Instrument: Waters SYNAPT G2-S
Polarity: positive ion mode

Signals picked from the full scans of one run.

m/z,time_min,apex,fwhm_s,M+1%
263.0821,12.44,2.5e3,40,-
508.0003,12.44,1.6e3,40,-
613.1629,12.58,1.5e3,32,-
792.6672,12.58,7.3e2,32,-
613.1539,12.64,1.6e3,25,-
835.5946,12.72,8.8e2,25,-
837.2394,12.78,9.8e2,89,-
204.1127,12.92,8.3e2,12,-
339.2375,13.12,1.2e3,40,-
763.2199,13.12,9.5e2,72,-
195.1136,13.12,8.7e2,45,-
375.0967,13.12,8.4e2,268,-
280.1902,13.12,7.3e2,440,-
485.3060,13.20,4.1e3,40,32
220.6472,13.20,1.1e3,33,-
235.1457,13.20,7.8e2,28,-
214.1354,13.20,7.5e2,37,-
243.1572,13.25,5.7e3,37,25
234.6441,13.25,1.4e3,37,-
340.1955,13.25,1.3e3,188,-
506.3146,13.39,7.0e2,158,-
687.2095,13.53,1.1e3,40,-
824.5488,13.53,7.5e2,20,-
209.1653,13.59,8.8e2,45,-
590.2999,13.73,7.1e2,45,-
178.1438,13.81,9.5e2,146,-
751.2332,13.93,1.3e3,69,-
166.1072,14.14,2.4e3,404,-
701.4129,14.14,8.0e2,20,-
536.1643,14.20,9.1e2,57,-
519.1762,14.28,7.9e2,268,-
233.6544,14.40,7.3e2,77,-
445.2625,14.48,1.1e3,223,-
357.2106,14.48,8.9e2,211,-
401.2361,14.62,1.0e3,329,-
206.1522,14.62,7.3e2,70,-
751.2370,14.76,9.9e2,33,-
150.1124,14.82,2.4e3,440,-
296.1698,14.82,2.2e3,122,20
217.1029,14.87,7.9e2,45,-
457.2690,14.95,7.4e2,57,-
723.5019,14.95,7.1e2,37,-
407.3347,15.01,7.3e2,44,-
132.1019,15.09,8.8e2,154,-
179.0352,15.15,1.6e3,131,-
787.5998,15.15,8.5e2,33,-
763.2212,15.23,2.5e3,15,-
358.3054,15.23,1.5e3,49,34
839.6212,15.23,9.8e2,24,-
701.4086,15.23,7.5e2,138,55
837.2195,15.29,1.9e3,24,-
787.5890,15.29,1.1e3,86,-
813.6015,15.29,8.0e2,24,-
832.2377,15.35,9.0e4,28,77
227.1844,15.35,1.0e3,42,-
459.4745,15.35,7.9e2,28,-
209.1651,15.43,1.2e3,57,-
120.9820,15.43,9.4e2,82,-
486.5045,15.49,1.2e3,25,-
835.5950,15.49,8.4e2,66,49
759.5874,15.49,7.6e2,40,-
343.0151,15.57,3.4e3,79,-
733.5677,15.57,1.1e3,25,-
837.6030,15.57,1.0e3,32,-
787.6145,15.63,3.8e3,29,55
761.6021,15.63,2.9e3,20,47
489.0534,15.63,2.1e3,82,-
799.6194,15.63,2.0e3,20,43
505.1037,15.63,1.8e3,148,-
381.2522,15.63,1.5e3,29,-
773.5999,15.63,1.3e3,32,72
845.6588,15.63,1.1e3,15,-
372.0645,15.63,8.5e2,218,-
827.6494,15.71,6.1e3,24,54
813.6331,15.71,5.4e3,25,56
801.6331,15.71,5.3e3,25,59
503.1053,15.71,4.8e3,204,-
775.6190,15.71,3.6e3,20,52
839.6499,15.71,3.3e3,25,-
807.7247,15.71,1.7e3,32,-
324.9860,15.71,1.6e3,91,-
792.7072,15.71,1.2e3,37,-
577.1242,15.71,1.1e3,115,50
825.6334,15.71,9.5e2,20,-
754.6873,15.71,9.0e2,42,-
325.9864,15.71,8.3e2,32,-
815.6481,15.77,1.1e4,24,52
768.7046,15.77,2.7e3,32,59
806.7203,15.77,1.8e3,29,-
237.0789,15.77,1.7e3,147,-
780.7032,15.77,1.6e3,24,55
509.4548,15.77,1.6e3,41,-
835.7462,15.77,1.3e3,29,-
766.6881,15.77,1.2e3,20,-
825.6924,15.77,1.1e3,20,-
495.4394,15.77,9.6e2,20,-
308.0249,15.77,9.6e2,209,-
745.5475,15.77,7.8e2,86,-
281.0506,15.82,2.3e4,186,26
841.6640,15.82,1.1e4,29,55
